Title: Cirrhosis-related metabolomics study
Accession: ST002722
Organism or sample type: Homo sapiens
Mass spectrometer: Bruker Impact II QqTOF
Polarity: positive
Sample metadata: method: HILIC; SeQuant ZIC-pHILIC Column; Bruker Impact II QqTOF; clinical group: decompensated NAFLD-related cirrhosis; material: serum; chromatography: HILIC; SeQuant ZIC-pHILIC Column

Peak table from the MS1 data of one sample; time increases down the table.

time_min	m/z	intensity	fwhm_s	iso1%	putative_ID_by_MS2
2.11	743.8492	3.1e3	30	102
2.11	529.3388	3.0e3	18	-
2.11	531.3586	3.0e3	36	-
2.11	719.1674	3.0e3	18	-
2.11	748.8530	2.9e3	21	111
2.11	809.5632	2.8e3	36	-
2.11	772.8697	2.6e3	15	111
2.11	487.3368	2.6e3	24	-
2.11	796.5483	2.6e3	27	-
2.16	585.2710	1.1e4	33	41
2.16	458.3323	1.1e4	18	-
2.16	303.2176	1.1e4	15	-
2.16	547.3485	6.3e3	24	-
2.16	678.4671	6.2e3	21	44
2.16	576.3952	6.1e3	18	-	C26H58NO12+
2.16	245.1383	6.0e3	15	-
2.16	285.2067	5.4e3	12	-
2.16	309.2282	5.3e3	12	-
2.16	564.3783	5.1e3	24	-
2.16	722.4946	5.0e3	21	53
2.16	695.1494	4.0e3	24	104
2.16	664.4557	4.0e3	24	-
2.16	690.8124	3.8e3	21	72
2.16	651.7853	3.8e3	21	87
2.16	816.5627	3.7e3	21	-
2.16	797.2182	3.4e3	18	76
2.16	708.4798	3.4e3	15	-
2.16	661.7907	3.2e3	21	-
2.16	763.1976	3.1e3	18	-
2.16	767.8673	2.6e3	15	102
2.16	811.5600	2.5e3	18	-
2.21	444.3172	1.5e4	18	-
2.21	400.2914	1.4e4	18	-
2.21	251.1858	1.3e4	15	-
2.21	289.2020	1.2e4	15	-
2.21	488.3430	1.1e4	18	-
2.21	356.2652	1.0e4	15	-	C16H38NO7+
2.21	532.3687	9.1e3	18	29
2.21	295.2122	6.4e3	15	-
2.21	620.4230	5.7e3	18	-	C28H62NO13+
2.21	271.1907	5.6e3	15	-	C15H27O4+
2.21	462.3078	4.8e3	21	-
2.21	339.2388	4.6e3	12	-
2.21	508.3134	3.9e3	12	-
2.21	777.8721	3.5e3	24	-
2.21	228.1961	3.4e3	24	-
2.21	519.3174	3.4e3	18	-
2.21	763.8585	3.3e3	18	-
2.21	613.4257	3.2e3	18	-
2.21	725.1624	3.2e3	24	87
2.21	860.5961	2.9e3	27	-
2.21	821.9035	2.8e3	15	-
2.21	632.7715	2.7e3	18	-
2.21	705.8168	2.7e3	21	-
2.26	275.1859	3.8e5	15	16	C14H27O5+
2.26	257.1751	1.6e5	15	15	C14H25O4+
2.26	292.2130	2.4e4	15	17
2.26	430.3016	1.3e4	15	-
2.26	474.3276	8.0e3	18	-
2.26	518.3546	6.0e3	18	-
2.26	445.2810	4.2e3	21	-
2.26	239.1645	3.6e3	15	-
2.26	734.8388	3.0e3	24	72
2.26	792.8816	2.5e3	21	-
2.26	689.9840	2.5e3	28	-
2.31	386.2756	1.5e4	18	-	C17H40NO8+
2.31	281.1963	1.3e4	15	-
2.31	342.2497	1.3e4	18	-	C15H36NO7+
2.31	237.1697	1.2e4	15	-
2.31	325.2227	7.4e3	12	-
2.31	744.5166	4.7e3	33	-
2.31	434.2758	4.6e3	18	-
2.31	530.3559	4.1e3	15	-	C24H52NO11+
2.31	298.2236	3.8e3	12	-	C13H32NO6+
2.31	650.4439	3.1e3	28	-
2.31	480.2801	2.9e3	12	-
2.31	817.5673	2.8e3	49	-
2.31	696.9884	2.6e3	27	-
2.31	628.4349	2.5e3	33	-
2.31	748.0261	2.5e3	30	-
2.31	770.0407	2.5e3	33	-
2.36	261.1702	4.3e4	15	17
2.36	243.1593	1.9e4	18	-
2.36	171.1014	1.7e4	21	-	C9H15O3+
2.36	189.1120	1.2e4	21	-
2.36	125.0964	9.1e3	21	-
2.36	460.3124	5.7e3	15	-
2.36	273.1704	4.9e3	30	-
2.36	278.1971	4.4e3	18	-
2.36	686.4762	4.4e3	36	-
2.36	759.5276	3.8e3	43	-
2.36	788.5484	3.7e3	36	-
2.36	504.3380	3.6e3	15	-
2.36	389.2183	2.9e3	15	-
2.36	97.1015	2.9e3	15	-
2.36	442.3044	2.9e3	21	-
2.36	420.2598	2.8e3	21	-
2.36	398.2765	2.6e3	21	-
2.36	846.5869	2.6e3	24	-
2.36	672.4681	2.5e3	63	-
2.36	719.0041	2.5e3	40	-
2.36	730.0114	2.4e3	30	144
2.41	247.1544	2.7e5	15	13	C12H23O5+
2.41	229.1436	2.3e5	15	13	C12H21O4+
2.41	264.1813	2.2e4	15	-
2.41	328.2339	1.1e4	15	-	C14H34NO7+
2.41	372.2602	9.9e3	18	-	C16H38NO8+
2.41	193.1431	7.9e3	15	-
2.41	227.1278	7.8e3	31	-
2.41	416.2862	7.4e3	15	-	C18H42NO9+
2.41	311.2078	6.7e3	15	-	C14H31O7+
2.41	593.3335	4.4e3	31	-
2.41	329.2355	4.1e3	12	-
2.41	406.2443	3.2e3	12	-
2.41	155.1067	3.1e3	30	-
2.41	211.1329	3.0e3	18	-
2.46	223.1543	2.1e4	15	-	C10H23O5+
2.46	267.1808	2.1e4	15	18
2.46	197.1171	6.5e3	18	-
2.46	284.2075	5.5e3	12	-	C12H30NO6+
2.46	173.1173	4.0e3	34	-
2.46	472.3137	3.2e3	12	-
2.46	392.2283	3.2e3	15	-
2.46	516.3391	3.2e3	15	-
2.46	604.3960	2.7e3	12	-
2.46	759.0309	2.5e3	30	-
2.51	215.1277	5.1e4	15	13
2.51	358.2439	5.0e3	12	-	C15H36NO8+
2.51	402.2705	3.4e3	15	-
2.51	502.3228	3.3e3	12	-	C22H48NO11+
2.51	546.3508	3.0e3	12	-
2.57	233.1385	7.5e4	15	13	C11H21O5+
2.57	461.2751	1.8e4	21	31
2.57	443.2651	1.1e4	21	-
2.57	250.1654	1.0e4	15	-
2.57	314.2179	6.6e3	12	-	C13H32NO7+
2.57	315.2174	5.5e3	18	-
2.57	458.2972	4.2e3	12	-
2.57	129.0549	4.2e3	15	-
2.57	414.2699	3.7e3	12	-	C18H40NO9+
2.57	297.1918	3.7e3	15	-
2.57	147.0651	3.4e3	15	-
2.62	253.1650	1.4e4	18	-
2.62	447.2598	7.9e3	21	-
2.62	904.5910	5.9e3	93	59	C47H83O13P [M+NH4]+
2.62	415.2331	5.1e3	15	-
2.62	429.2490	4.1e3	15	-
2.62	881.5953	3.3e3	108	-
2.62	854.5794	3.3e3	114	47
2.62	432.2810	3.1e3	15	-
2.62	356.2288	3.1e3	12	-
2.62	450.2710	3.0e3	15	-
2.62	476.3037	2.9e3	15	-
2.62	400.2559	2.8e3	12	-
2.62	488.3079	2.6e3	12	-
2.62	137.0965	2.5e3	21	-
2.67	195.0877	5.0e4	18	12
2.67	201.1122	4.4e4	15	14
2.67	209.1384	2.3e4	12	-
2.67	301.2022	1.3e4	12	-
2.67	433.2439	9.3e3	18	25
2.67	179.1280	8.1e3	15	-
2.67	216.1599	6.9e3	18	-	C11H22NO3+
2.67	157.0861	6.6e3	15	-
2.67	319.2126	5.8e3	12	-	C16H31O6+
2.67	852.5608	4.7e3	93	59	PI 34:2, C43H79O13P [M+NH4]+
2.67	139.0757	4.3e3	15	-
2.67	388.2548	4.0e3	15	-
2.67	422.2396	3.7e3	15	-
2.67	143.0704	3.3e3	24	-
2.67	419.2277	3.1e3	15	-
2.67	103.0760	2.6e3	24	-
2.72	219.1228	4.3e4	15	13	C10H19O5+
2.72	300.2027	1.3e4	15	-	C12H26O7 [M+NH4]+
2.72	344.2291	7.9e3	18	-	C14H30O8 [M+NH4]+
2.72	105.0918	6.1e3	9	-
2.72	198.1492	3.9e3	18	-
2.77	287.1860	1.4e4	12	19
2.77	283.1761	9.4e3	12	-
2.77	305.1964	8.1e3	12	-
2.77	244.1909	7.0e3	21	-	C13H26NO3+
2.77	226.1805	6.1e3	12	-
2.77	269.1755	5.1e3	12	-
2.77	185.0807	3.2e3	24	-
2.77	125.0604	2.7e3	18	-
2.82	187.0964	2.8e5	18	10	C9H15O4+
2.82	169.0859	9.3e4	15	11	C9H13O3+
2.82	204.1232	5.5e4	21	11	C9H18NO4+
2.82	123.0808	4.5e4	15	10
2.82	151.0755	3.9e4	15	11	C9H11O2+
2.82	239.1492	3.6e4	15	12
2.82	141.0911	8.7e3	27	-	C8H13O2+
2.82	183.1017	8.0e3	21	-	C10H15O3+
2.82	95.0859	5.2e3	21	-
2.82	190.1075	3.9e3	39	-
2.82	105.0703	3.9e3	15	-
2.87	273.1702	1.5e5	15	16	C14H25O5+
2.87	291.1807	6.2e4	15	17	C14H27O6+
2.87	255.1594	3.9e4	15	-
2.87	205.1075	6.3e3	12	-	C9H17O5+
